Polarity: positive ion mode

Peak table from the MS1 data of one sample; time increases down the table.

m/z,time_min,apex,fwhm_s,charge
394.341,14.74,3.4e1,9,-
599.492,14.74,3.3e1,6,-
478.421,14.75,9.1e1,7,-
438.378,14.75,8.6e1,5,-
366.316,14.75,5.9e1,9,-
153.945,14.75,4.5e1,4,-
515.419,14.75,3.6e1,6,-
576.520,14.76,4.6e1,6,-
447.348,14.76,4.4e1,5,-
426.396,14.76,3.5e1,6,-
465.393,14.76,7.2e1,10,-
512.403,14.76,4.7e1,3,-
380.316,14.76,4.6e1,9,-
429.298,14.76,3.5e1,4,-
559.467,14.76,3.5e1,5,-
144.976,14.76,3.2e1,6,-
479.412,14.77,6.2e1,4,-
401.279,14.77,5.9e1,6,-
578.542,14.77,5.2e1,4,-
433.348,14.77,4.8e1,3,-
449.365,14.77,4.5e1,4,-
495.459,14.77,4.5e1,4,-
532.475,14.77,4.3e1,4,-
139.922,14.77,4.0e1,15,-
563.516,14.77,3.7e1,5,-
599.469,14.77,3.5e1,5,-
540.435,14.78,5.7e1,4,-
487.365,14.78,5.3e1,5,-
467.428,14.78,5.2e1,4,-
615.491,14.78,5.0e1,3,-
379.294,14.78,4.1e1,6,-
571.455,14.79,5.6e1,10,-
335.264,14.79,5.4e1,3,-
530.456,14.80,7.5e1,7,-
702.518,14.80,6.5e1,7,-
572.434,14.80,6.4e1,4,-
507.456,14.80,5.6e1,6,-
470.442,14.80,5.4e1,4,-
536.494,14.80,5.4e1,8,-
502.421,14.80,4.5e1,7,-
592.550,14.80,4.5e1,5,-
174.958,14.80,4.4e1,6,-
554.547,14.80,4.0e1,7,-
568.568,14.80,3.6e1,4,-
634.613,14.80,3.6e1,9,-
479.426,14.81,6.0e1,14,-
518.456,14.81,5.3e1,9,-
449.373,14.81,4.7e1,6,-
618.575,14.81,4.4e1,6,-
535.484,14.81,4.2e1,3,-
557.463,14.81,4.2e1,4,-
396.330,14.81,4.2e1,5,-
459.345,14.81,3.8e1,5,-
604.567,14.81,3.8e1,4,-
549.494,14.81,3.7e1,6,-
544.472,14.81,3.5e1,5,-
660.494,14.81,3.5e1,6,-
490.425,14.82,6.3e1,33,-
522.484,14.82,6.2e1,2,-
505.437,14.82,4.9e1,9,-
550.522,14.82,4.2e1,4,-
556.443,14.82,6.9e1,4,-
703.533,14.82,4.6e1,8,-
473.366,14.82,4.6e1,10,-
145.952,14.82,3.4e1,11,-
572.442,14.83,8.0e1,5,-
475.392,14.83,7.9e1,9,-
478.428,14.83,7.8e1,3,-
443.330,14.83,5.5e1,12,-
485.371,14.83,5.2e1,9,-
451.394,14.83,4.5e1,5,-
574.506,14.83,3.4e1,5,-
564.534,14.84,7.2e1,5,-
606.584,14.84,4.9e1,2,-
573.473,14.84,4.1e1,5,-
528.410,14.85,1.1e2,12,-
445.328,14.85,6.4e1,4,-
527.422,14.85,5.4e1,9,-
594.571,14.85,5.4e1,8,-
545.461,14.85,4.8e1,11,-
462.394,14.85,4.3e1,7,-
145.955,14.85,3.7e1,6,-
455.428,14.85,3.3e1,6,-
419.335,14.86,6.5e1,4,-
149.022,14.86,3.9e1,12,-
632.589,14.86,3.7e1,4,-
474.383,14.86,3.7e1,4,-
484.382,14.87,1.0e2,4,-
440.352,14.87,8.3e1,8,-
504.436,14.87,6.7e1,19,-
571.466,14.87,6.2e1,7,-
453.406,14.87,5.6e1,20,-
407.328,14.87,4.9e1,15,-
746.551,14.87,4.8e1,20,-
551.499,14.87,4.5e1,4,-
610.610,14.87,3.5e1,6,-
602.546,14.87,3.5e1,4,-
529.436,14.87,1.3e2,20,-
526.429,14.87,9.9e1,5,-
464.410,14.87,7.0e1,8,-
522.478,14.87,6.7e1,4,-
491.423,14.87,6.3e1,16,-
379.298,14.87,5.3e1,11,-
539.508,14.87,3.2e1,9,-
284.905,14.88,6.2e1,10,-
335.265,14.88,5.9e1,4,-
557.458,14.88,4.5e1,4,-
394.333,14.88,3.4e1,4,-
337.238,14.88,3.4e1,4,-
542.428,14.89,7.0e1,3,-
487.373,14.89,6.6e1,9,-
505.444,14.89,6.3e1,4,-
580.555,14.89,6.0e1,5,-
456.440,14.89,5.6e1,14,-
521.476,14.89,5.2e1,6,-
447.349,14.89,4.9e1,4,-
411.353,14.89,4.8e1,16,-
366.310,14.89,4.6e1,3,-
629.504,14.89,4.3e1,9,-
174.953,14.89,4.2e1,6,-
424.357,14.90,7.0e1,11,-
513.400,14.90,4.5e1,5,-
596.595,14.90,3.7e1,3,-
270.271,14.91,1.7e2,4,-
507.447,14.91,7.1e1,7,-
463.391,14.91,5.6e1,6,-
516.444,14.91,5.0e1,6,-
601.496,14.91,4.4e1,5,-
790.580,14.91,4.3e1,6,-
431.320,14.91,3.9e1,7,-
716.526,14.91,3.3e1,3,-
615.489,14.92,7.0e1,6,-
520.468,14.92,6.8e1,14,-
574.502,14.92,5.9e1,4,-
448.374,14.92,4.8e1,3,-
618.569,14.92,4.7e1,3,-
646.598,14.92,3.4e1,2,-
566.544,14.93,7.4e1,14,-
473.361,14.93,6.5e1,4,-
509.467,14.93,6.1e1,7,-
550.497,14.93,6.0e1,5,-
524.499,14.93,5.6e1,8,-
584.475,14.93,5.4e1,6,-
411.349,14.93,4.9e1,15,-
437.374,14.93,4.8e1,4,-
659.507,14.93,4.4e1,4,-
436.369,14.93,4.2e1,10,-
541.445,14.93,4.1e1,5,-
397.334,14.93,3.9e1,8,-
591.537,14.93,3.8e1,4,-
474.390,14.93,3.5e1,4,-
482.425,14.93,1.4e2,7,-
702.531,14.93,7.3e1,6,-
522.485,14.93,6.9e1,3,-
408.348,14.93,4.8e1,7,-
454.395,14.94,1.3e2,3,-
243.881,14.94,8.7e1,22,-
495.456,14.94,5.3e1,5,-
461.368,14.94,5.1e1,12,-
511.476,14.94,4.0e1,4,-
575.516,14.94,3.8e1,3,-
658.494,14.95,1.0e2,8,-
480.439,14.95,1.0e2,7,-
491.418,14.95,6.7e1,6,-
507.456,14.95,5.8e1,7,-
560.495,14.95,4.4e1,3,-
578.545,14.97,8.2e1,6,1
540.434,14.97,6.6e1,7,-
537.501,14.97,5.6e1,5,-
449.366,14.97,5.4e1,5,-
519.457,14.97,5.3e1,5,-
380.317,14.97,5.2e1,5,-
149.020,14.97,4.4e1,22,-
632.596,14.97,3.9e1,5,-
555.454,14.97,3.9e1,5,-
394.342,14.97,3.1e1,4,-
702.522,14.98,7.1e1,10,-
576.523,14.98,6.1e1,7,-
547.466,14.98,4.5e1,5,-
531.444,14.98,8.1e1,11,-
485.375,14.98,6.3e1,7,-
523.482,14.98,6.0e1,12,-
582.580,14.98,5.2e1,3,-
620.588,14.98,4.6e1,11,-
429.300,14.98,3.8e1,3,-
142.989,14.99,6.1e1,65,-
437.367,14.99,5.2e1,9,-
747.549,14.99,3.8e1,5,-
398.347,14.99,3.4e1,4,-
501.397,15.00,6.9e1,8,-
535.485,15.00,6.4e1,3,-
615.485,15.00,6.1e1,4,-
602.545,15.00,5.1e1,4,-
439.389,15.01,6.1e1,4,-
584.468,15.01,5.8e1,6,-
544.467,15.01,5.7e1,4,-
686.533,15.01,5.2e1,4,-
558.477,15.01,5.2e1,6,-
354.300,15.01,4.5e1,6,-
190.973,15.01,3.6e1,6,-
